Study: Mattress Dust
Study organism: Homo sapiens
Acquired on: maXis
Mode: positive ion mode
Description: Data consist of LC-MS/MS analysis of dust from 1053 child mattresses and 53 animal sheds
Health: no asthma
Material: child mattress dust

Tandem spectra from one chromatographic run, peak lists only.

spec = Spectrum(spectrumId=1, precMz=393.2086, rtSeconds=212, ions={
    393.209: 100,
    149.022: 13
})

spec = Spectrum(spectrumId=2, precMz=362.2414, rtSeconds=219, ions={
    362.241: 100,
    361.185: 3
})

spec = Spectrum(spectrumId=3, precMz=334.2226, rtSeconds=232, ions={
    215.129: 100,
    216.132: 11,
    125.096: 11,
    107.088: 9,
    217.135: 7,
    97.102: 6,
    213.041: 6
})

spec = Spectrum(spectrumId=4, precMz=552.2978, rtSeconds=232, ions={
    552.299: 100
})

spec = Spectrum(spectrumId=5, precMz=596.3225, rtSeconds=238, ions={
    596.325: 100,
    526.286: 5
})

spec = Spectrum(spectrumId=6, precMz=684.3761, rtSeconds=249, ions={
    684.379: 100,
    613.347: 5
})

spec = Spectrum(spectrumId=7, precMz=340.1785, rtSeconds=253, ions={
    340.176: 100
})

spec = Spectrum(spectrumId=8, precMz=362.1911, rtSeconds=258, ions={
    362.189: 100,
    245.074: 40,
    263.082: 28,
    177.110: 24,
    189.046: 23
})

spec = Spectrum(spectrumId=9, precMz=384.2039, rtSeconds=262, ions={
    384.202: 100,
    381.694: 27,
    177.109: 17
})

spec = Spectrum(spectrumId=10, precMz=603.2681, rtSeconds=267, ions={
    415.164: 100,
    245.070: 51,
    227.060: 47,
    263.079: 43,
    416.168: 26,
    264.083: 9,
    209.051: 8,
    246.070: 8,
    417.168: 8,
    433.171: 8,
    471.117: 4
})

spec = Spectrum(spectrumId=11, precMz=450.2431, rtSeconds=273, ions={
    450.243: 100,
    177.117: 7,
    133.085: 5
})

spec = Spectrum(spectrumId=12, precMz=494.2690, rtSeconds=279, ions={
    494.269: 100,
    491.256: 10,
    177.115: 5,
    133.089: 5,
    166.093: 5
})

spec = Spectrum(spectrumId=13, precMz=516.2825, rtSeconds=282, ions={
    516.283: 100,
    513.271: 5,
    513.774: 5,
    177.112: 5,
    233.070: 5
})

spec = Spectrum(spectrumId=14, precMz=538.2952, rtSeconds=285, ions={
    538.297: 100,
    535.278: 6,
    177.110: 5
})

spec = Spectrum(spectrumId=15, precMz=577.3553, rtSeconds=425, ions={
    577.356: 100,
    268.265: 3
})

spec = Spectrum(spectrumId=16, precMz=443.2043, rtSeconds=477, ions={
    443.203: 100,
    142.939: 27,
    401.165: 9,
    363.249: 8,
    375.236: 7,
    419.173: 6,
    195.063: 5
})

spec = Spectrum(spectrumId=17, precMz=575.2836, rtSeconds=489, ions={
    575.283: 100,
    455.338: 12
})

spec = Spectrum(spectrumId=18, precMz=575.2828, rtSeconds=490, ions={
    575.284: 100,
    455.334: 10,
    495.333: 6,
    456.333: 5,
    142.941: 4
})

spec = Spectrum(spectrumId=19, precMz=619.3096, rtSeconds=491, ions={
    619.311: 100,
    499.363: 6,
    617.415: 6,
    500.367: 4
})

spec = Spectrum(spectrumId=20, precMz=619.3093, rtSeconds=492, ions={
    619.310: 100,
    499.362: 13,
    500.365: 5
})

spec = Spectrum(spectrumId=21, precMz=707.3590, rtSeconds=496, ions={
    707.361: 100,
    607.426: 4
})

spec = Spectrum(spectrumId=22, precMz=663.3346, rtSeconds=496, ions={
    663.334: 100,
    663.422: 7
})

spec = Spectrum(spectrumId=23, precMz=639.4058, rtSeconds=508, ions={
    639.405: 100,
    553.298: 4
})

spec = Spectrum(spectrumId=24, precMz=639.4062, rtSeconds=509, ions={
    639.408: 100,
    553.295: 2
})

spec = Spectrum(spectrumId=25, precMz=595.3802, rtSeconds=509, ions={
    595.381: 100,
    509.280: 2
})

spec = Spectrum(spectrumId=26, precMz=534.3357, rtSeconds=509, ions={
    534.337: 100,
    144.079: 15,
    532.390: 14,
    531.346: 8,
    532.351: 8,
    333.184: 7,
    177.111: 5
})

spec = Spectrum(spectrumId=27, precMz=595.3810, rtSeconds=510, ions={
    595.381: 100,
    509.270: 2
})

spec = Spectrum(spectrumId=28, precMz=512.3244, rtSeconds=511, ions={
    512.324: 100,
    509.322: 11,
    333.190: 8,
    177.113: 6,
    385.178: 6
})

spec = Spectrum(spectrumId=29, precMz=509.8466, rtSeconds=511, ions={
    507.328: 100,
    508.330: 39,
    434.196: 5,
    333.190: 4,
    415.177: 4,
    133.086: 4,
    155.070: 4,
    421.221: 3,
    199.094: 3,
    177.112: 3,
    433.190: 3,
    243.117: 3,
    144.078: 3,
    171.061: 3
})

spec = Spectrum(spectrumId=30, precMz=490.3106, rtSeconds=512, ions={
    490.311: 100,
    487.357: 7,
    144.079: 6,
    333.184: 5,
    487.306: 4,
    488.365: 4,
    177.111: 4
})

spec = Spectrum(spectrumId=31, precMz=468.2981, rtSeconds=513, ions={
    468.297: 100,
    385.180: 12,
    133.086: 10,
    465.791: 7,
    465.308: 6,
    334.194: 6,
    144.080: 5
})

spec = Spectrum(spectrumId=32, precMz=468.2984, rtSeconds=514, ions={
    468.297: 100,
    385.179: 12,
    177.108: 9,
    377.212: 7,
    465.305: 7,
    465.793: 6,
    221.143: 5
})

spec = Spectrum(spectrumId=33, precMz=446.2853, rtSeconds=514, ions={
    446.283: 100,
    443.334: 11,
    444.336: 6
})

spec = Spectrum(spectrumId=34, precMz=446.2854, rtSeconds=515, ions={
    446.283: 100,
    443.337: 20,
    444.346: 20,
    283.259: 10,
    177.112: 10,
    443.775: 10,
    333.189: 10
})

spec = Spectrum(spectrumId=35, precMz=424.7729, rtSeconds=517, ions={
    324.327: 100,
    325.329: 10,
    424.773: 3,
    309.281: 2,
    385.177: 2
})

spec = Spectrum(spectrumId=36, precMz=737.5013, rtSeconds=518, ions={
    737.500: 100
})

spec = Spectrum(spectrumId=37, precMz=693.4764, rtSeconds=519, ions={
    693.476: 100,
    693.260: 1,
    693.343: 1
})

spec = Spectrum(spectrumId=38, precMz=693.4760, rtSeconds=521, ions={
    693.475: 100
})

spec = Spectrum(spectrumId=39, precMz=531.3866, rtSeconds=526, ions={
    531.384: 100,
    529.378: 4
})

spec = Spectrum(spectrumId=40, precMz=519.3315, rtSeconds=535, ions={
    519.331: 100,
    517.371: 84,
    133.087: 15,
    177.115: 12,
    289.161: 9,
    333.194: 7,
    516.832: 6,
    421.199: 6,
    160.976: 5,
    233.063: 5,
    375.215: 5
})

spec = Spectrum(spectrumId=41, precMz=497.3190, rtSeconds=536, ions={
    497.320: 100,
    133.087: 9,
    333.186: 8,
    494.314: 7,
    144.076: 4,
    221.144: 4,
    377.215: 4
})

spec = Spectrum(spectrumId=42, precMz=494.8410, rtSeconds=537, ions={
    427.211: 100,
    133.088: 76,
    428.216: 52,
    144.077: 47,
    333.193: 45,
    377.216: 42,
    221.137: 41
})

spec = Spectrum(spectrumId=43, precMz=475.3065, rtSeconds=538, ions={
    475.306: 100,
    473.344: 63,
    472.800: 12,
    133.087: 11,
    177.113: 10,
    375.219: 8,
    472.300: 7,
    437.228: 7
})

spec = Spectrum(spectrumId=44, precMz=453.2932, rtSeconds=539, ions={
    453.291: 100,
    144.080: 14,
    333.189: 12
})

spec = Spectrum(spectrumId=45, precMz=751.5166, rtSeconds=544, ions={
    751.517: 100
})

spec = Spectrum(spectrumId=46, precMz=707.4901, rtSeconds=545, ions={
    707.490: 100,
    707.604: 2
})

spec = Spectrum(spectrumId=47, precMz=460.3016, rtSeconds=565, ions={
    460.302: 100,
    377.218: 10,
    457.792: 7
})

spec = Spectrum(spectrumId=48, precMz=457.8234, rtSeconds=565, ions={
    233.070: 100,
    333.194: 99,
    144.079: 92,
    177.117: 88
})

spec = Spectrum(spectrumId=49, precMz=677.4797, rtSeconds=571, ions={
    677.479: 100
})

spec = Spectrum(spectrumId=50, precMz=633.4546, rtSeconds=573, ions={
    633.456: 100
})

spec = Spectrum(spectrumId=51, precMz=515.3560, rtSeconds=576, ions={
    515.356: 100,
    513.345: 4
})

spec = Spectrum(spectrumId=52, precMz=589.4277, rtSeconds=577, ions={
    589.428: 100
})

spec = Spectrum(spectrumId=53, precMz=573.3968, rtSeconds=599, ions={
    573.399: 100
})

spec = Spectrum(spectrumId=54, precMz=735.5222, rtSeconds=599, ions={
    735.525: 100
})

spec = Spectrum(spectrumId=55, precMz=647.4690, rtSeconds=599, ions={
    647.469: 100
})

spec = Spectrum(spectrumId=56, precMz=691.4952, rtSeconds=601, ions={
    691.494: 100
})

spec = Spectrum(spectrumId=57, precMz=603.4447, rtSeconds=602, ions={
    603.445: 100,
    601.400: 3
})

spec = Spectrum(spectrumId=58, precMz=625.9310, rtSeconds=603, ions={
    283.264: 100,
    177.112: 46,
    133.087: 43,
    311.291: 37,
    166.088: 30,
    377.214: 22,
    221.136: 18,
    188.101: 18,
    144.076: 17
})

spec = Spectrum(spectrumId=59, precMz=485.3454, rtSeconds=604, ions={
    485.345: 100
})

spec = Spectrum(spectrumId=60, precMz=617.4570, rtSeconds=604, ions={
    617.458: 100,
    617.054: 4
})
